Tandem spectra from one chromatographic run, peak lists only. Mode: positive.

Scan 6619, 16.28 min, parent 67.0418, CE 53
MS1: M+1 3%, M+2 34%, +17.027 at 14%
| m/z | rel. int. |
|---|---|
| 63.800 | 100 |
| 59.822 | 100 |
| 61.013 | 91 |
| 49.999 | 73 |
| 53.653 | 71 |

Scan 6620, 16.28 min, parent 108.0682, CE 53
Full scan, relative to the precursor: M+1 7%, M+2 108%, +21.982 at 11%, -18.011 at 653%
| m/z | rel. int. |
|---|---|
| 63.000 | 100 |
| 75.761 | 66 |
| 65.582 | 61 |

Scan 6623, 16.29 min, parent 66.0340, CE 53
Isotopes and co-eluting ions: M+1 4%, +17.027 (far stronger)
| m/z | rel. int. |
|---|---|
| 66.034 | 100 |
| 57.630 | 3 |
| 60.613 | 3 |
| 57.684 | 3 |

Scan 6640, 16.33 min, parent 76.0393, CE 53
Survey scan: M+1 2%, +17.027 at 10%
| m/z | rel. int. |
|---|---|
| 58.066 | 100 |

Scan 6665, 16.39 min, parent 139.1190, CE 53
| m/z | rel. int. |
|---|---|
| 92.110 | 100 |
| 121.039 | 21 |
| 127.827 | 12 |

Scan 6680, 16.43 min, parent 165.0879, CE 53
| m/z | rel. int. |
|---|---|
| 118.079 | 100 |
| 89.068 | 32 |
| 165.088 | 17 |
| 100.056 | 17 |
| 60.057 | 14 |
| 88.060 | 13 |
| 102.071 | 8 |
| 87.052 | 7 |
| 73.060 | 3 |
| 77.091 | 2 |
| 58.041 | 1 |

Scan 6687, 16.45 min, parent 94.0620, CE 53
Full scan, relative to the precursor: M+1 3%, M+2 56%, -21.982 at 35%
| m/z | rel. int. |
|---|---|
| 52.018 | 100 |
| 80.084 | 79 |
| 63.067 | 73 |
| 53.917 | 67 |

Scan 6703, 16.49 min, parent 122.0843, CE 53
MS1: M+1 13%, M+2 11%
| m/z | rel. int. |
|---|---|
| 75.076 | 100 |
| 122.084 | 14 |
| 105.070 | 10 |
| 103.054 | 3 |
| 95.049 | 3 |
| 92.003 | 2 |
| 59.027 | 2 |

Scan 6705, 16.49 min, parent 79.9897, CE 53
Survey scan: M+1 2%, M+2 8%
| m/z | rel. int. |
|---|---|
| 53.022 | 100 |
| 68.692 | 85 |
| 74.898 | 81 |

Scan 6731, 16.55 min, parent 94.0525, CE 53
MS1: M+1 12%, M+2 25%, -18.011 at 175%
| m/z | rel. int. |
|---|---|
| 92.005 | 100 |
| 91.999 | 61 |
| 52.019 | 42 |
| 61.624 | 31 |
| 58.747 | 31 |

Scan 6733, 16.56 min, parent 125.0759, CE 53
| m/z | rel. int. |
|---|---|
| 60.057 | 100 |
| 78.067 | 92 |
| 84.044 | 41 |
| 107.066 | 34 |
| 92.002 | 28 |

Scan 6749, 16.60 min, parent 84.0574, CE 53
| m/z | rel. int. |
|---|---|
| 56.050 | 100 |
| 64.922 | 62 |

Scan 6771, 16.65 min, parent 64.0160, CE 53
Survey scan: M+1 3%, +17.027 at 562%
| m/z | rel. int. |
|---|---|
| 64.018 | 100 |
| 55.009 | 62 |

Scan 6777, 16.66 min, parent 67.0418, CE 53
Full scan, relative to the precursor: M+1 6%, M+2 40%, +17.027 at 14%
| m/z | rel. int. |
|---|---|
| 67.042 | 100 |
| 51.847 | 43 |

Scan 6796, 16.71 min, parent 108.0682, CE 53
| m/z | rel. int. |
|---|---|
| 92.003 | 100 |
| 67.029 | 77 |
| 75.532 | 56 |
| 53.757 | 51 |
| 58.340 | 49 |

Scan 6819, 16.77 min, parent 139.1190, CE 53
| m/z | rel. int. |
|---|---|
| 92.110 | 100 |
| 121.040 | 19 |
| 74.087 | 16 |
| 92.003 | 14 |
| 73.941 | 10 |

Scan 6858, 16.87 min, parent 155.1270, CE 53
| m/z | rel. int. |
|---|---|
| 90.095 | 100 |
| 114.066 | 27 |
| 137.104 | 20 |
| 60.057 | 13 |
| 72.071 | 4 |
| 155.127 | 4 |
| 59.068 | 2 |
| 86.071 | 1 |

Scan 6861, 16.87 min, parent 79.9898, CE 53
| m/z | rel. int. |
|---|---|
| 64.416 | 100 |
| 52.749 | 90 |

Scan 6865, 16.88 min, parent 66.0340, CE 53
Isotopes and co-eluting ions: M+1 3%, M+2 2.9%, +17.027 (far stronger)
| m/z | rel. int. |
|---|---|
| 66.034 | 100 |
| 60.252 | 4 |
| 51.465 | 4 |
| 52.132 | 3 |

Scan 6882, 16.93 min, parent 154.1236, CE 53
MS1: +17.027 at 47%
| m/z | rel. int. |
|---|---|
| 89.091 | 100 |
| 90.095 | 39 |
| 136.100 | 21 |
| 89.098 | 14 |
| 60.057 | 10 |
| 59.053 | 9 |
| 59.060 | 4 |
| 154.124 | 4 |
| 137.046 | 4 |
| 137.104 | 3 |
| 118.090 | 2 |
| 71.068 | 2 |
| 105.906 | 2 |

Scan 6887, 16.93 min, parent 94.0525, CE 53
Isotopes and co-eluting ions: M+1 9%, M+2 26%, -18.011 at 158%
| m/z | rel. int. |
|---|---|
| 92.002 | 100 |
| 52.557 | 89 |
| 85.048 | 88 |
| 84.007 | 86 |
| 84.498 | 84 |
| 53.292 | 76 |

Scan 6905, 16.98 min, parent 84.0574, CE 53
| m/z | rel. int. |
|---|---|
| 56.050 | 100 |
| 52.686 | 31 |

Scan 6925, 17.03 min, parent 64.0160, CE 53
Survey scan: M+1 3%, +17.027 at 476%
| m/z | rel. int. |
|---|---|
| 64.018 | 100 |
| 64.439 | 39 |

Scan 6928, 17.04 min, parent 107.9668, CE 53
| m/z | rel. int. |
|---|---|
| 63.000 | 100 |
| 90.094 | 75 |
| 67.042 | 54 |

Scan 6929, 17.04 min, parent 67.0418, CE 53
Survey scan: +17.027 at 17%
| m/z | rel. int. |
|---|---|
| 67.042 | 100 |
| 56.238 | 63 |
| 56.716 | 62 |
| 53.657 | 62 |
| 52.964 | 62 |
| 65.226 | 62 |
| 63.078 | 61 |

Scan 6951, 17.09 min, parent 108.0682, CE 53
| m/z | rel. int. |
|---|---|
| 63.000 | 100 |
| 92.001 | 72 |
| 83.864 | 60 |
| 91.364 | 57 |
| 86.716 | 56 |
| 77.716 | 54 |
| 89.191 | 53 |
| 51.571 | 49 |

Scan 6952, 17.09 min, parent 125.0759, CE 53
| m/z | rel. int. |
|---|---|
| 60.057 | 100 |
| 78.067 | 92 |
| 83.060 | 56 |
| 107.066 | 40 |
| 57.996 | 38 |
| 56.082 | 31 |

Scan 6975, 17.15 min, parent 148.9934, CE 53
| m/z | rel. int. |
|---|---|
| 127.796 | 100 |
| 139.170 | 91 |
| 105.367 | 87 |
| 60.923 | 83 |
| 60.199 | 80 |
| 68.329 | 78 |
| 56.208 | 74 |

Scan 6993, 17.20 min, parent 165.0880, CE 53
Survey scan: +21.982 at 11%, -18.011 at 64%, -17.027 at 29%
| m/z | rel. int. |
|---|---|
| 118.079 | 100 |
| 89.068 | 29 |
| 100.056 | 27 |
| 77.091 | 23 |
| 60.057 | 22 |
| 165.088 | 21 |
| 88.060 | 10 |
| 102.071 | 9 |
| 92.001 | 8 |
| 87.053 | 8 |
| 59.068 | 7 |
| 56.938 | 7 |

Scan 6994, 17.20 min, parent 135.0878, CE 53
| m/z | rel. int. |
|---|---|
| 88.079 | 100 |
| 59.068 | 45 |
| 135.088 | 41 |
| 94.062 | 10 |
| 125.106 | 6 |
| 123.936 | 6 |

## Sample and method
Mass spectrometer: Thermo Q Exactive Orbitrap
Sample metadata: run type: pooled QC; material: Duodenum; treatment group: Quality Control; chromatography: HILIC; Merck SeQuant ZIC-HILIC (150 x 2.1 mm, 5 µm); sample source: Quality Control
Dataset: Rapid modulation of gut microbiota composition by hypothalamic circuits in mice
